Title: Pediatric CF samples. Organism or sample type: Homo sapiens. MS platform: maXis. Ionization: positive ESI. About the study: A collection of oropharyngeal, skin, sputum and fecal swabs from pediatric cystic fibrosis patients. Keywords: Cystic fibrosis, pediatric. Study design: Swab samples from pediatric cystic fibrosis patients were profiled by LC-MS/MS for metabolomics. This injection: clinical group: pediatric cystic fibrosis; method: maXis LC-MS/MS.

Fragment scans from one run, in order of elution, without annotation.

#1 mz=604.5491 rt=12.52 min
255.2292 (100), 365.1371 (19), 256.2389 (16), 283.2663 (14), 337.1122 (11), 197.0766 (6), 319.1887 (6), 311.2917 (6), 111.0767 (5), 263.1659 (5), 165.1223 (4), 177.0859 (4), 256.2097 (4), 317.1563 (4)

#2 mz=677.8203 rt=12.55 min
365.1332 (100), 663.4510 (93), 607.3899 (47), 337.1026 (40), 664.4562 (24), 366.1355 (14), 608.3900 (12), 551.3243 (12), 233.1713 (8), 175.1322 (4), 338.1044 (3), 505.3357 (3), 563.3712 (3), 447.2901 (3)

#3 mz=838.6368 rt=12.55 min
838.6410 (100), 311.2925 (34), 836.7184 (13), 835.6429 (7), 836.6343 (5), 545.4312 (4), 643.9711 (4), 205.1950 (4), 178.1175 (4), 123.1150 (4), 333.2325 (4), 755.5904 (4), 550.4377 (3), 686.2626 (3)

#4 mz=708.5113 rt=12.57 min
365.1341 (100), 607.3890 (40), 551.3297 (35), 663.4535 (35), 366.1376 (29), 495.2634 (22), 552.3353 (18), 608.3915 (18), 664.4512 (13), 706.5664 (11), 705.5638 (9), 609.3988 (7), 496.2701 (6), 706.4752 (6)

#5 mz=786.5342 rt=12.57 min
124.0835 (100), 125.0858 (17), 445.2303 (11), 783.5485 (8), 307.2589 (7), 123.0872 (7), 784.5238 (7), 784.5600 (7), 784.1938 (6), 125.0673 (4), 784.6198 (4), 123.0358 (4), 687.1347 (4), 189.1426 (4)

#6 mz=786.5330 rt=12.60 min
124.0827 (100), 125.0829 (15), 184.0724 (11), 783.5295 (11), 307.2584 (10), 445.2307 (9), 783.8655 (9), 262.2469 (9), 783.6166 (9), 783.5828 (8), 784.1872 (7), 784.5305 (7), 784.6309 (7), 784.5797 (7)

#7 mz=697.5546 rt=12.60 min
697.5596 (100), 695.5617 (26), 307.2596 (19), 695.5175 (15), 255.2282 (11), 383.2120 (8), 397.2643 (8), 411.2843 (7), 163.1069 (7), 256.2343 (6), 247.2068 (5), 371.2381 (5), 385.2364 (5), 173.1290 (5)

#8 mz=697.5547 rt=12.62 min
697.5580 (100), 695.5794 (48), 307.2592 (31), 385.2379 (21), 308.2603 (18), 389.2262 (16), 397.2725 (15), 126.1006 (14), 411.2495 (14), 695.4998 (14), 595.4648 (12), 204.1861 (11), 411.2907 (10), 627.4434 (10)

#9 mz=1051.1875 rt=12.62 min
1048.7054 (100), 1051.1824 (100), 1049.2115 (89), 1048.2119 (55), 1047.2734 (22), 1047.7288 (18), 513.3956 (17), 515.3980 (17), 1046.7288 (16), 557.4376 (12), 557.4128 (12), 368.7695 (12), 486.8347 (12), 1047.9861 (11)

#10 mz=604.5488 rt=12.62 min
255.2289 (100), 256.2312 (30), 365.1370 (16), 283.2573 (10), 205.0408 (8), 261.1107 (7), 337.0974 (7), 291.2122 (6), 309.2782 (6), 366.1364 (6), 153.1224 (6), 140.1147 (6), 194.1284 (5), 133.0813 (5)

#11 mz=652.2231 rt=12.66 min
337.1029 (100), 338.1060 (22), 255.2302 (5), 339.1126 (3)

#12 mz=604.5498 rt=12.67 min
255.2292 (100), 256.2335 (30), 283.2614 (16), 365.1334 (12), 295.1977 (9), 261.1404 (8), 119.0813 (5), 262.1500 (5), 289.1747 (5), 293.1718 (5), 366.1328 (4), 145.1479 (4), 159.1109 (4), 81.0586 (4)

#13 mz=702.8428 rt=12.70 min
365.1331 (100), 307.2615 (78), 699.5488 (32), 175.1342 (27), 233.1792 (22), 564.3740 (21), 309.2754 (20), 700.6081 (20), 157.1195 (19), 337.1051 (18), 467.2913 (17), 309.2233 (16), 308.2632 (16), 389.2533 (16)

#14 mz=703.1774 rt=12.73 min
365.1335 (100), 307.2599 (53), 175.1296 (42), 233.1694 (41), 447.2961 (30), 699.5480 (23), 621.4149 (21), 701.5283 (20), 389.2467 (18), 244.1654 (14), 157.1187 (13), 445.2752 (13), 679.4548 (13), 283.2637 (12)

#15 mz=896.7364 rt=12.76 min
283.2583 (100), 539.2404 (80), 896.7321 (53), 284.2688 (34), 894.5629 (22), 615.2557 (20), 893.7224 (20), 177.1077 (18), 337.0977 (13), 893.6853 (13), 151.1127 (13), 893.5990 (12), 151.0800 (12), 894.6965 (12)

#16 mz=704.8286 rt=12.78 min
365.1324 (100), 366.1353 (21), 175.1301 (20), 447.2920 (13), 505.3358 (12), 563.3683 (9), 117.0863 (8), 679.4489 (8), 525.3470 (7), 621.4229 (7), 701.5401 (6), 157.1197 (6), 467.3079 (6), 233.1719 (6)

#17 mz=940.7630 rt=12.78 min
283.2601 (100), 940.7643 (42), 284.2674 (21), 513.3889 (19), 293.1346 (19), 226.9564 (12), 595.4806 (11), 807.6136 (8), 356.1729 (8), 938.7299 (7), 85.0961 (7), 283.1854 (7), 559.4235 (7), 557.4231 (7)

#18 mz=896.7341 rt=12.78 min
283.2609 (100), 539.2355 (38), 896.7333 (34), 893.6816 (18), 284.2674 (17), 540.2383 (15), 894.5579 (15), 337.1049 (14), 615.2454 (12), 175.1277 (11), 616.2464 (11), 893.5475 (11), 879.7238 (10), 124.0809 (10)

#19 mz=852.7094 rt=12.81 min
283.2582 (100), 852.7073 (47), 849.6891 (31), 850.6809 (27), 337.0989 (24), 539.4451 (21), 284.2617 (15), 540.4728 (10), 566.4221 (9), 848.6776 (9), 601.4210 (9), 543.3763 (9), 335.2129 (8), 787.5685 (8)

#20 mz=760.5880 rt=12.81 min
184.0699 (100), 445.2302 (31), 115.0766 (17), 757.5997 (13), 397.3858 (12), 737.4903 (10), 669.4295 (9), 505.3278 (8), 331.2355 (8), 117.0874 (8), 281.2534 (8), 449.2911 (8), 757.5647 (7), 479.3066 (7)

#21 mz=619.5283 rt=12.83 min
619.5228 (100), 617.5283 (16), 275.1649 (15), 616.5001 (15), 119.0796 (10), 282.3201 (10), 304.1906 (8), 309.1386 (7), 89.0839 (7), 137.1265 (7), 149.1255 (6), 333.2821 (6), 459.2683 (6), 138.0882 (6)

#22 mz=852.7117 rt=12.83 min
283.2603 (100), 337.1028 (82), 852.7163 (48), 539.4497 (31), 850.7045 (24), 849.7012 (24), 849.6409 (15), 108.0799 (15), 125.0924 (13), 599.5024 (11), 284.2664 (11), 540.4404 (11), 227.1333 (10), 395.3571 (10)

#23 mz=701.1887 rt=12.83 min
233.1708 (100), 175.1303 (79), 157.1189 (77), 117.0844 (57), 698.5630 (55), 307.2559 (48), 291.2128 (45), 621.4142 (44), 447.2924 (42), 699.5426 (41), 389.2438 (37), 505.3339 (36), 409.2585 (31), 563.3699 (27)

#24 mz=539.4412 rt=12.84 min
227.1388 (100), 539.4389 (46), 228.1380 (18), 90.9716 (15), 282.2808 (12), 173.1265 (7), 93.0638 (5), 164.9168 (5), 199.1048 (5), 326.1318 (4), 335.2892 (4), 121.0956 (3), 237.1008 (3), 200.9504 (3)

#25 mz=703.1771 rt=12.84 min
365.1358 (100), 175.1306 (71), 679.4592 (66), 117.0870 (62), 233.1709 (60), 621.4187 (47), 307.2608 (45), 701.5411 (40), 505.3349 (37), 157.1196 (36), 563.3686 (35), 447.2947 (35), 389.2513 (32), 115.0722 (29)

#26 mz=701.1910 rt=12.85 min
233.1705 (100), 175.1279 (75), 117.0862 (70), 505.3375 (56), 447.2913 (55), 307.2594 (53), 157.1199 (50), 698.5383 (47), 621.4119 (42), 697.5323 (36), 563.3771 (36), 699.5703 (34), 255.1543 (33), 273.1885 (32)

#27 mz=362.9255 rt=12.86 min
105.0291 (100), 163.0732 (77), 243.0961 (34), 164.0764 (18), 90.9726 (16), 158.9627 (12), 261.1571 (9), 91.9792 (7), 106.0353 (7), 281.1948 (7), 222.1232 (6), 361.2310 (6), 107.0345 (5), 255.1701 (5)

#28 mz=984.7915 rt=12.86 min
283.2607 (100), 984.7962 (46), 982.6754 (37), 133.0827 (36), 513.3984 (26), 249.1065 (26), 557.4216 (25), 981.7169 (19), 983.1730 (19), 982.1710 (16), 981.7711 (16), 982.7587 (15), 466.3074 (15), 327.2886 (14)

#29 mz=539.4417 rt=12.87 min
227.1373 (100), 539.4401 (50), 337.0988 (6), 281.2910 (6), 228.1389 (5), 147.1135 (4), 137.0914 (3), 135.0004 (3), 110.0635 (3), 282.2809 (3), 103.0488 (3), 119.0781 (3), 189.1668 (3), 286.2807 (3)

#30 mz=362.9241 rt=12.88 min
105.0295 (100), 163.0715 (61), 106.0327 (46), 164.0726 (40), 90.9714 (21), 119.0805 (11), 221.0948 (8), 165.0788 (8), 226.9500 (8), 243.1662 (6), 241.2054 (6), 158.9687 (6), 306.1208 (6), 360.2387 (5)
